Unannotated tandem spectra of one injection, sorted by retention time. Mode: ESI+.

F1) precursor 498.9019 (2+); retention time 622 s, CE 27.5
226.9518 1.00
158.9643 0.62
133.0862 0.02
105.0704 0.04
97.0066 0.07
90.9773 0.39
89.0604 0.04

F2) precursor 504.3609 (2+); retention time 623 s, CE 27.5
463.2979 0.14
407.2352 0.19
403.2414 0.41
347.1772 0.78
300.8957 0.83
232.9085 1.00
232.8972 0.32
164.9208 0.11
151.0969 0.55
133.0867 0.11
128.9541 0.11
97.0067 0.19
96.9225 0.17
89.0604 0.27

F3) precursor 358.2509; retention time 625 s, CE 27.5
275.1411 0.25
222.8792 0.38
215.0839 0.44
209.0814 0.13
191.0710 0.11
164.9209 0.56
159.0209 0.20
149.0238 0.30
107.9675 0.10
97.0078 0.33
96.9224 0.13
91.0549 0.79
87.0448 0.13
65.9983 1.00

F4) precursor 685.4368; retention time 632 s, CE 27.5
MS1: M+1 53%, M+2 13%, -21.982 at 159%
685.4366 1.00
97.0077 0.01

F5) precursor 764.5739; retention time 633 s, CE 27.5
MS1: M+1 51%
102.1283 1.00
60.0816 0.04

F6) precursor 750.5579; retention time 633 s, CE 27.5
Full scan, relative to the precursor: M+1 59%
216.9228 0.02
88.1127 1.00
88.0764 0.04
66.0269 0.02

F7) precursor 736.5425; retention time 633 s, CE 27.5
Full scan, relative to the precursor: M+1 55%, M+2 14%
495.2672 0.02
74.0972 1.00

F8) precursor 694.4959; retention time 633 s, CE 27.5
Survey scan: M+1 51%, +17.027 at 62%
667.4492 0.07
663.4543 0.09
611.3875 0.10
607.3921 0.44
555.3238 0.07
551.3297 0.87
495.2670 1.00
439.2038 0.14
226.9515 0.04
218.9201 0.03
97.0063 0.03
55.0296 0.05

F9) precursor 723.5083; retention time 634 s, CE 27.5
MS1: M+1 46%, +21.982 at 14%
664.4586 0.08
612.3901 0.05
608.3964 0.24
607.3910 0.06
552.3329 0.34
551.3288 0.29
496.2700 0.32
495.2676 0.26
97.0067 0.17
61.0849 0.06
61.0769 0.46
60.0816 1.00
60.0565 0.22
59.0612 0.12

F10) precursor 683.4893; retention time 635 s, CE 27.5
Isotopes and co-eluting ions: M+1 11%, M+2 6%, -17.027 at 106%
670.4562 0.10
666.4650 0.14
614.3948 0.09
610.4022 0.53
609.3983 0.21
554.3390 0.91
553.3362 0.66
552.3323 0.09
498.2762 0.93
497.2733 1.00
496.2703 0.33
442.2124 0.11
441.2098 0.18
97.0075 0.17

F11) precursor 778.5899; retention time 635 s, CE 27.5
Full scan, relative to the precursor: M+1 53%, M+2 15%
116.1438 1.00
115.1234 0.05
74.0972 0.07
72.0816 0.03

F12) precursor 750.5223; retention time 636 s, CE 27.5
88.1127 1.00
88.0764 0.03

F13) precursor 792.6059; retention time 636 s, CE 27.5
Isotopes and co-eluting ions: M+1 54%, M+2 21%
130.1594 1.00
88.1127 0.02

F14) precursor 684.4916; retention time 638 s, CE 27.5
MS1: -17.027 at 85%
614.3948 0.13
611.4044 0.46
610.4008 0.16
555.3421 0.80
554.3402 0.65
499.2786 0.66
498.2769 1.00
497.2749 0.33
442.2126 0.15
226.9519 0.36
218.9202 0.30
216.9232 0.45
97.0092 0.15
97.0062 0.19

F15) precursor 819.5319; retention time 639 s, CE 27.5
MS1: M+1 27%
745.4937 0.05
726.4603 0.02
685.4964 0.04
685.4366 1.00
424.8654 0.02
157.1711 0.02
157.0838 0.56
97.0081 0.05

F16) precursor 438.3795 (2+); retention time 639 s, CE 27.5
383.1411 0.09
239.1493 1.00
216.9226 0.07
195.1228 0.09
177.1124 0.18
151.0970 0.07
133.0862 0.82
107.9673 0.10
107.0709 0.06
97.0066 0.07
90.9773 0.09
89.0604 0.67
80.9486 0.13
66.4006 0.27

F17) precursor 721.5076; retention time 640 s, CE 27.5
496.2686 0.03
495.2656 0.02
472.1687 0.02
379.3346 0.03
305.9847 0.02
289.7542 0.02
97.0093 0.02
97.0065 0.06
73.9946 0.02
59.0613 1.00
58.0660 0.04

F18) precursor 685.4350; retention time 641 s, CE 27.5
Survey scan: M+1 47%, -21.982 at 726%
685.5589 0.01
685.5344 0.01
685.4372 1.00
685.3136 0.01

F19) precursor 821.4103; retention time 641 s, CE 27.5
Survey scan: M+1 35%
745.4927 0.02
726.4650 0.03
687.4419 0.06
686.4388 0.03
685.4367 1.00
226.9513 0.02
157.0838 0.04
97.0094 0.02
97.0060 0.04
90.9773 0.02

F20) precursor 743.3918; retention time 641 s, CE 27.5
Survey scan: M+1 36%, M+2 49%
726.4605 0.03
685.4365 1.00
228.9367 0.03
97.0087 0.09
97.0053 0.04
80.9486 0.32

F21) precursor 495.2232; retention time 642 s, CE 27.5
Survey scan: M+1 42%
443.1990 0.07
439.2043 1.00
387.1361 0.02
383.1414 0.90
327.0786 0.40
57.0708 0.14
55.0296 0.02

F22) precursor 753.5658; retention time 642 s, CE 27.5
745.4955 0.03
726.4680 0.02
685.4368 1.00
90.0921 0.03
89.1161 0.05
89.1080 0.04
88.1128 0.20
72.0816 0.03

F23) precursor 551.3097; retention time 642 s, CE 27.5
499.2618 0.10
495.2670 1.00
443.1987 0.03
439.2043 0.95
383.1413 0.43
327.0785 0.11
57.0707 0.08
55.0296 0.05

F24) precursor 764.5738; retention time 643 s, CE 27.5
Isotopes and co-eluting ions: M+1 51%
102.1283 1.00
60.0817 0.05

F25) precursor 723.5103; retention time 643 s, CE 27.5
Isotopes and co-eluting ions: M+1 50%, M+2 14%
664.4563 0.05
612.3902 0.05
608.3962 0.19
607.3905 0.08
552.3326 0.29
551.3297 0.18
496.2712 0.29
495.2681 0.24
97.0080 0.17
61.0849 0.08
61.0769 0.37
60.0817 1.00
60.0565 0.15
59.0612 0.14

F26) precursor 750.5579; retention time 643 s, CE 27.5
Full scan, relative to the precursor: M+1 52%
88.1127 1.00
88.0764 0.04

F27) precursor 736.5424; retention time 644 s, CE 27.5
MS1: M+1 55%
551.3297 0.02
495.2669 0.02
74.0972 1.00

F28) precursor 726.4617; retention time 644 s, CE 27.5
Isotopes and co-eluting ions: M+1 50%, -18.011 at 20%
685.4367 1.00
97.0086 0.02

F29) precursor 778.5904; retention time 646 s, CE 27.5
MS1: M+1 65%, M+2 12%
116.1439 1.00
115.1234 0.05
97.0084 0.02
74.0972 0.08
72.0816 0.03

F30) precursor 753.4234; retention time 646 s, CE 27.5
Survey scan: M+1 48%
753.4148 0.03
745.4912 0.03
726.4594 0.03
685.4364 1.00
496.2684 0.02
184.0737 0.02
97.0061 0.03
90.0919 0.03
89.1161 0.06
89.1079 0.04
88.1128 0.22
72.0815 0.03

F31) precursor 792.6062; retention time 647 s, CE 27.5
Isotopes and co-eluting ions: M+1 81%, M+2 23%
686.4414 0.02
130.1594 1.00
97.0084 0.02
88.1127 0.03

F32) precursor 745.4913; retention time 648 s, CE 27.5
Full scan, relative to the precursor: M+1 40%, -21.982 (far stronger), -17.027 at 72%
723.5679 0.16
687.4407 0.40
685.4365 1.00
360.9147 0.13
237.1521 0.12
138.1567 0.12
97.0083 0.36
92.9853 0.11
83.0610 0.31
82.9456 0.24

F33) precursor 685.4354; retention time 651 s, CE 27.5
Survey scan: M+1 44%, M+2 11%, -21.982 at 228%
685.5595 0.01
685.5350 0.01
685.4371 1.00
685.3140 0.01

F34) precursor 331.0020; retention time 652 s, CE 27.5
315.3937 0.02
237.0470 0.02
216.0870 0.04
215.0833 0.03
204.9131 0.02
178.9019 0.02
176.9899 0.10
174.9924 0.06
159.0421 0.27
116.9950 0.03
100.9889 0.03
98.9848 1.00
97.0061 0.07
80.9485 0.09

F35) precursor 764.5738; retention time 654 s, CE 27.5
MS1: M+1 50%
102.1283 1.00
60.0816 0.05

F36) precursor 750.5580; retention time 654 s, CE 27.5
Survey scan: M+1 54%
226.9516 0.03
216.9230 0.03
88.1128 1.00
88.0764 0.05

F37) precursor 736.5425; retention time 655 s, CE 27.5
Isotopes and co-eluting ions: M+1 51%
551.3293 0.02
495.2671 0.03
74.0972 1.00

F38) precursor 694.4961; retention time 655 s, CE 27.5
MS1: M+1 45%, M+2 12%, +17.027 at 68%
667.4479 0.07
663.4551 0.11
611.3860 0.07
607.3922 0.43
555.3250 0.09
551.3298 0.88
495.2670 1.00
439.2044 0.12
311.2953 0.03
309.2792 0.04
226.9522 0.11
218.9200 0.09
97.0060 0.04
55.0296 0.04

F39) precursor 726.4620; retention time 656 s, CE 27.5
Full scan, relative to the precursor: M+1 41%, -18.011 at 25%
685.4361 1.00
348.6832 0.04
347.1573 0.04
289.7783 0.04
288.0851 0.04
249.9788 0.04
243.7422 0.04
226.9518 0.09
216.9235 0.08
111.1154 0.03
97.0069 0.28

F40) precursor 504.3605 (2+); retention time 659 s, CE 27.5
706.2359 0.11
572.0666 0.12
407.2356 0.20
403.2391 0.24
347.1766 0.46
312.5556 0.12
300.8962 0.70
242.9257 0.12
232.9083 1.00
232.8972 0.23
164.9208 0.20
97.0063 0.28
96.9224 0.29
89.0603 0.13

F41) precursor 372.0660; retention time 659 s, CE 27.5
327.0774 0.67
251.0006 0.35
174.9923 0.54
159.0419 0.49
148.0688 0.65
147.0655 0.87
129.0549 0.93
111.0443 0.42
107.9671 0.54
98.9848 0.96
97.0080 1.00
90.9774 0.46
82.9457 0.46
71.0864 0.50

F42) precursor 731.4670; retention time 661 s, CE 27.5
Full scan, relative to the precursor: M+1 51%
731.4679 0.84
675.4051 1.00
675.3448 0.02
619.3427 0.25
97.0077 0.03
75.0452 0.04
69.0455 0.03

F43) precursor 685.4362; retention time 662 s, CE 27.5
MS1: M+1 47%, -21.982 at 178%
685.4370 1.00
97.0068 0.01

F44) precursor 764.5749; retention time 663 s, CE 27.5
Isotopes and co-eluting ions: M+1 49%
102.1283 1.00
60.0816 0.04

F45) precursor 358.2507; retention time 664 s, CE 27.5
275.1410 0.23
271.1454 0.17
238.8910 0.11
232.9084 0.30
222.8794 0.38
215.0833 0.54
175.0154 0.10
164.9209 1.00
149.0236 0.37
97.0067 0.57
96.9224 0.11
91.0549 0.83
87.8859 0.12

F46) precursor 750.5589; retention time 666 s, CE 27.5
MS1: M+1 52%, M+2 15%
495.2657 0.02
226.9515 0.07
216.9230 0.10
97.0090 0.03
97.0055 0.03
88.1128 1.00
88.0875 0.03
88.0764 0.04
87.0923 0.02

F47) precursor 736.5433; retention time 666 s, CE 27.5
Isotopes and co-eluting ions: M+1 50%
551.3312 0.03
495.2660 0.03
97.0064 0.05
90.9773 0.02
74.0972 1.00

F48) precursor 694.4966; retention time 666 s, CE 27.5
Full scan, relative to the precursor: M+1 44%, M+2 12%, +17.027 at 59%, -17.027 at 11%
667.4496 0.10
663.4537 0.10
629.7162 0.05
611.3836 0.11
607.3912 0.50
555.3264 0.07
551.3294 0.96
541.6341 0.06
495.2671 1.00
226.9516 0.38
218.9198 0.27
216.9229 0.05
158.9644 0.08
97.0065 0.13

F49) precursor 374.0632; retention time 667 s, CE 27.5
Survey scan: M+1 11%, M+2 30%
344.9889 0.11
285.7344 0.10
170.1163 0.11
127.1064 0.10
98.9847 0.34
97.0061 0.31
68.9587 0.10
66.0676 1.00
66.0657 0.21

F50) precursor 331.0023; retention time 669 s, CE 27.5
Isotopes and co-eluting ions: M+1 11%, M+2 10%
244.1644 0.02
216.0869 0.04
215.0840 0.03
176.9895 0.10
174.9925 0.08
159.0420 0.32
159.0210 0.03
135.0030 0.02
100.9891 0.03
98.9848 1.00
97.0068 0.08
80.9485 0.07
65.9584 0.21
65.9565 0.04

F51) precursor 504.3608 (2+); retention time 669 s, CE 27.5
929.9771 0.16
467.6569 0.14
463.2985 0.17
459.3028 0.24
439.7330 0.15
407.2344 0.19
403.2397 0.44
368.8829 0.20
347.1776 1.00
300.8961 0.85
232.9079 0.80
232.8980 0.17
97.0070 0.54
96.9222 0.38

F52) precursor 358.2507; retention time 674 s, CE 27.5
275.1406 0.25
232.9082 0.16
222.8795 0.21
221.0464 0.18
215.0836 0.64
201.9793 0.18
164.9208 1.00
149.0236 0.66
140.0153 0.17
97.0082 0.42
97.0055 0.17
96.9225 0.18
91.0549 0.92
90.9773 0.21

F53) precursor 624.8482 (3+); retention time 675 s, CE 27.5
1525.5286 0.03
1130.0702 0.03
547.4709 0.04
519.4418 0.10
381.3004 0.11
362.9267 0.06
353.2690 0.41
352.8983 0.19
284.9111 0.05
237.2218 0.04
226.9518 1.00
216.9231 0.69
198.9574 0.04
158.9643 0.19

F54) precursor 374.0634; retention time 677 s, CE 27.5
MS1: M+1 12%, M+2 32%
358.0710 0.35
357.3948 0.36
334.0882 0.40
225.0487 0.39
210.0569 0.32
174.9927 0.81
98.9849 1.00
98.1119 0.33
97.0073 0.99
96.0011 0.36
90.9773 0.67
58.0526 0.32

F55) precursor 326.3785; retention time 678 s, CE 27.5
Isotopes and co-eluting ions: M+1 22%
326.3785 1.00
235.0498 0.02
174.9926 0.08
159.0419 0.12
117.0915 0.02
116.9951 0.02
98.9847 0.48
97.0084 0.02
97.0052 0.02
88.0763 0.01
80.9485 0.01
65.9253 0.05
65.9234 0.04
59.0500 0.02

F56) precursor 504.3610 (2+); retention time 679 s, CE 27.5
979.0040 0.20
469.2481 0.19
463.2980 0.27
403.2397 0.58
347.1777 1.00
300.8954 0.97
242.9255 0.18
232.9082 0.96
232.8970 0.34
164.9209 0.30
128.9536 0.19
97.0090 0.33
97.0058 0.33
96.9223 0.44

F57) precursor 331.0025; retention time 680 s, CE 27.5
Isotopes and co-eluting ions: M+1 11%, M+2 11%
215.0839 0.04
176.9896 0.14
174.9924 0.07
159.0420 0.28
100.9891 0.04
98.9847 1.00
97.0068 0.04
90.9773 0.03
80.9486 0.08

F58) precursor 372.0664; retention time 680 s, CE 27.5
327.0783 0.51
148.0688 0.50
147.0656 0.55
130.0580 0.41
129.0550 0.92
111.0445 0.48
107.9673 0.54
101.0602 0.51
98.9849 0.87
97.0065 0.84
90.9773 0.59
82.9456 1.00
71.0862 0.51
60.0816 0.43

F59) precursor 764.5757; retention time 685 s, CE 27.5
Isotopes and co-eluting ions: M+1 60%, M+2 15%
102.1283 1.00
101.1078 0.04
97.0078 0.02
65.9942 0.06
60.0817 0.05

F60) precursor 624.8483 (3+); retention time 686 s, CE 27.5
1506.6715 0.02
1117.1575 0.03
861.0282 0.03
756.6208 0.03
519.4409 0.03
418.8302 0.02
362.9272 0.05
353.2698 0.09
352.8979 0.21
284.9105 0.03
226.9519 1.00
216.9230 0.68
198.9574 0.04
158.9642 0.17

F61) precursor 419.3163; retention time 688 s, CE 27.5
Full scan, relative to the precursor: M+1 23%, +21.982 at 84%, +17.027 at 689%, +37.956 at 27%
341.2072 0.07
255.7646 0.07
209.0814 0.15
191.0710 0.07
164.9209 0.14
149.0235 0.51
104.1240 0.07
97.0090 0.21
97.0055 0.18
85.1019 0.64
82.9454 0.06
80.9486 0.10
71.0863 1.00
57.0708 0.43

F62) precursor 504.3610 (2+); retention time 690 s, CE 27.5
683.5794 0.17
459.3041 0.22
407.2351 0.20
403.2400 0.59
347.1782 0.96
300.8957 1.00
273.4651 0.17
232.9084 0.69
232.8969 0.43
164.9208 0.26
133.0862 0.24
97.0061 0.49
96.9223 0.41
89.0603 0.22

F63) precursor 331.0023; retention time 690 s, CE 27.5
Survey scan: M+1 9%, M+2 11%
216.0871 0.04
215.0835 0.05
176.9894 0.11
174.9924 0.05
159.0419 0.25
159.0211 0.03
127.8886 0.02
116.9950 0.02
100.9890 0.03
98.9847 1.00
97.0084 0.04
97.0057 0.02
90.9772 0.03
80.9486 0.09

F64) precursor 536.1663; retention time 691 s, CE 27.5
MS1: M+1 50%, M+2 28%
415.0367 0.20
359.0289 0.10
344.9769 0.20
299.0621 1.00
281.0513 0.12
239.0955 0.12
216.9227 0.09
209.1019 0.08
167.0555 0.30
149.0449 0.10
97.0083 0.10
97.0056 0.09
91.0579 0.20
80.9485 0.09

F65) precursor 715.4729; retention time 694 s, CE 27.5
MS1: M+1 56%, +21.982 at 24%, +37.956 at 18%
715.4739 0.94
659.4106 1.00
657.3959 0.26
603.3474 0.56
601.3304 0.13
547.2856 0.30
545.2693 0.09
491.2226 0.18
463.2282 0.06
407.2695 0.04
407.1645 0.05
365.2479 0.06
97.0082 0.21
57.0708 0.25

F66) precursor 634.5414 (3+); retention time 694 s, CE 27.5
585.4889 0.11
529.4262 0.17
362.9267 0.11
347.2226 0.04
336.1674 0.02
315.1959 0.79
294.9396 0.04
291.1595 0.05
259.1334 0.84
226.9518 1.00
219.1745 0.04
203.0705 0.04
158.9644 0.18

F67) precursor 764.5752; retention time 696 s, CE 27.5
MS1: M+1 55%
102.1283 1.00
101.1078 0.05
97.0069 0.02
60.0816 0.03

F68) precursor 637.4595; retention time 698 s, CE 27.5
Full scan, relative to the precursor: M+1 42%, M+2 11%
637.4596 1.00
601.5023 0.02
588.7203 0.02
581.2456 0.03
505.4690 0.02
416.7643 0.02
214.1135 0.02
163.0356 0.02
129.8784 0.01
112.8988 0.02
97.0079 0.06
97.0051 0.02
66.0381 0.19
64.9025 0.02

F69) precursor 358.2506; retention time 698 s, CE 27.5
275.1406 0.34
235.7551 0.14
231.0781 0.17
222.8795 0.37
215.0838 1.00
164.9209 0.53
159.0210 0.30
149.0238 0.53
97.0094 0.31
97.0060 0.57
91.0549 0.79
58.0604 0.13

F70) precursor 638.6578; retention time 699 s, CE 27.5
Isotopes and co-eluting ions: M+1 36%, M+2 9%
102.1283 1.00
97.0075 0.04
60.0816 0.03

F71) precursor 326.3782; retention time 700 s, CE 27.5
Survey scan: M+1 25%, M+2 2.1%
326.3786 1.00
235.0499 0.02
174.9924 0.06
159.0420 0.09
121.0651 0.01
117.0915 0.03
116.9949 0.01
101.0968 0.01
98.9847 0.38
97.0083 0.03
88.0762 0.02
65.9249 0.09
62.9825 0.01
59.0500 0.03

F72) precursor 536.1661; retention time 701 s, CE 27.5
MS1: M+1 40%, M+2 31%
415.0371 0.22
405.0359 0.08
359.0287 0.09
344.9767 0.18
341.1091 0.11
299.0621 1.00
281.0499 0.10
209.1027 0.08
206.8941 0.07
167.0557 0.36
133.1044 0.07
128.9540 0.07
97.0075 0.16
91.0580 0.17

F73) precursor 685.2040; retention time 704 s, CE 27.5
430.0898 0.27
420.0879 0.21
419.0871 0.23
360.0293 0.96
359.0290 1.00
356.0710 0.31
355.0704 0.28
285.0101 0.23
239.0953 0.52
225.0433 0.32
167.0558 0.32
133.1046 0.24
91.0580 0.75
73.0475 0.28

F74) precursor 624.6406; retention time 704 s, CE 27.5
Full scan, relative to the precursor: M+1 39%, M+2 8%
299.3062 0.03
282.2798 0.04
281.2952 0.03
226.9518 0.32
216.9229 0.25
198.9569 0.03
158.9643 0.12
97.0086 0.02
97.0056 0.02
90.9772 0.11
88.1127 1.00
80.9485 0.07

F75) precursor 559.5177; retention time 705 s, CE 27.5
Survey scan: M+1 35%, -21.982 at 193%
559.6089 0.01
559.5184 1.00
559.4464 0.01
559.4282 0.01

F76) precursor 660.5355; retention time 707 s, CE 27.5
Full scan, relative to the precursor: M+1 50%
655.2077 0.18
465.8838 0.18
451.0266 0.18
328.2092 0.17
283.2064 0.32
272.8110 0.15
234.8152 0.17
229.2010 0.31
219.1490 0.16
133.0865 0.28
121.1337 0.17
107.9430 0.18
97.0094 0.33
97.0061 1.00

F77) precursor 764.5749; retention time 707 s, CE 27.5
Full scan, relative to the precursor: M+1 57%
102.1282 1.00
101.1079 0.04
97.0069 0.03
90.9772 0.02
60.0816 0.05

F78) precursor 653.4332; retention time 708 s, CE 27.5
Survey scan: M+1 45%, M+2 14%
653.4348 1.00
472.5695 0.22
471.3034 0.25
455.2216 0.23
365.7494 0.20
361.0258 0.21
265.2932 0.22
133.0859 0.27
108.1213 0.20
97.0074 0.74

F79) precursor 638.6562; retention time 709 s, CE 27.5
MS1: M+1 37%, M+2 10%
102.1283 1.00
97.0070 0.04
60.0816 0.04

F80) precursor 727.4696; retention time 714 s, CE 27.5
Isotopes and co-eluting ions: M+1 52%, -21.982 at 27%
727.4706 1.00
97.0063 0.02
80.8302 0.04
80.8275 0.02

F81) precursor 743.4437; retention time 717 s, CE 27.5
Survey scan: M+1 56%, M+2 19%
743.4424 1.00
600.0508 0.09
535.3394 0.09
516.4702 0.09
498.6048 0.09
410.7937 0.09
348.9862 0.09
229.0556 0.20
225.8310 0.08
183.8078 0.09
143.0591 0.09
97.0090 0.37
97.0055 0.28
90.9773 0.12

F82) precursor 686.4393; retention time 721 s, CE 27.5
686.4399 1.00
431.0883 0.13
361.0262 0.51
360.0291 0.26
359.0290 0.47
357.0675 0.18
355.0705 0.16
299.0618 0.12
239.0953 0.29
225.0431 0.16
167.0557 0.17
133.1046 0.16
91.0580 0.54
73.0475 0.15

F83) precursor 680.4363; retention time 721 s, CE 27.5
667.4482 0.04
663.4537 0.05
611.3871 0.08
607.3918 0.31
555.3256 0.07
551.3295 0.69
512.2474 1.00
511.2443 0.41
495.2669 0.83
456.1847 0.22
455.1815 0.15
439.2043 0.10
97.0082 0.06
56.9164 0.04

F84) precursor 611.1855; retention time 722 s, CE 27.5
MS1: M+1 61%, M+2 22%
419.9970 0.23
356.0707 1.00
355.0706 0.88
300.0624 0.42
299.0622 0.45
285.0102 0.45
240.0962 0.34
239.0954 0.86
167.0559 0.26
133.1046 0.24
97.0084 0.28
91.0580 0.64
74.0971 0.35
73.0475 0.26

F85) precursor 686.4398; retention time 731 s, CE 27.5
686.4396 1.00
431.0868 0.07
421.0839 0.06
361.0265 0.26
360.0295 0.15
359.0288 0.25
357.0674 0.07
355.0709 0.08
239.0951 0.15
225.0434 0.09
167.0556 0.10
97.0072 0.10
91.0580 0.23
73.0475 0.07

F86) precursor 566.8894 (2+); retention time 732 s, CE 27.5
511.2432 0.05
455.1806 0.04
362.9273 0.02
294.9393 0.02
226.9517 1.00
158.9643 0.19
97.0074 0.06
90.9772 0.10

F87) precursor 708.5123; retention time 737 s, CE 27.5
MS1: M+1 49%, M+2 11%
667.4486 0.08
663.4547 0.12
611.3870 0.10
607.3919 0.51
555.3243 0.08
551.3293 0.93
495.2667 1.00
439.2039 0.12
300.8954 0.03
242.9259 0.02
97.0073 0.07
55.0297 0.04

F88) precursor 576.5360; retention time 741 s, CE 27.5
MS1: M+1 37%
455.7441 0.32
205.1468 0.30
158.9648 0.28
154.1573 0.36
133.0863 0.53
128.9538 0.45
97.0084 1.00
90.9771 0.40
89.0602 0.29
81.9887 0.30
73.0291 0.34
70.0001 0.28
65.8914 0.28

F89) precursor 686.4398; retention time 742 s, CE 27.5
686.4399 1.00
431.0879 0.06
421.0842 0.05
361.0267 0.18
360.0288 0.10
359.0289 0.17
357.0684 0.05
355.0711 0.08
299.0626 0.05
239.0956 0.13
225.0435 0.09
167.0558 0.08
91.0580 0.20
73.0476 0.05

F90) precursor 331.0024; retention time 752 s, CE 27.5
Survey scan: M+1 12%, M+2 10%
237.0470 0.02
216.0868 0.04
215.0831 0.03
178.9025 0.02
176.9894 0.14
174.9926 0.06
159.0420 0.24
159.0210 0.03
98.9847 1.00
97.0088 0.03
90.9772 0.03
80.9486 0.08

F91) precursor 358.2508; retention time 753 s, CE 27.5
345.8446 0.19
275.1408 0.28
267.0158 0.15
215.0834 0.95
204.8923 0.16
164.9209 0.60
162.9846 0.19
159.0207 0.18
154.8396 0.17
149.0235 0.39
135.1448 0.16
97.0069 0.58
91.0548 1.00
60.9147 0.17

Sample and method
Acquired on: Thermo Q Exactive Orbitrap
Run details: run type: blank; method: hexane phase; reversed phase C18; positive mode
Dataset: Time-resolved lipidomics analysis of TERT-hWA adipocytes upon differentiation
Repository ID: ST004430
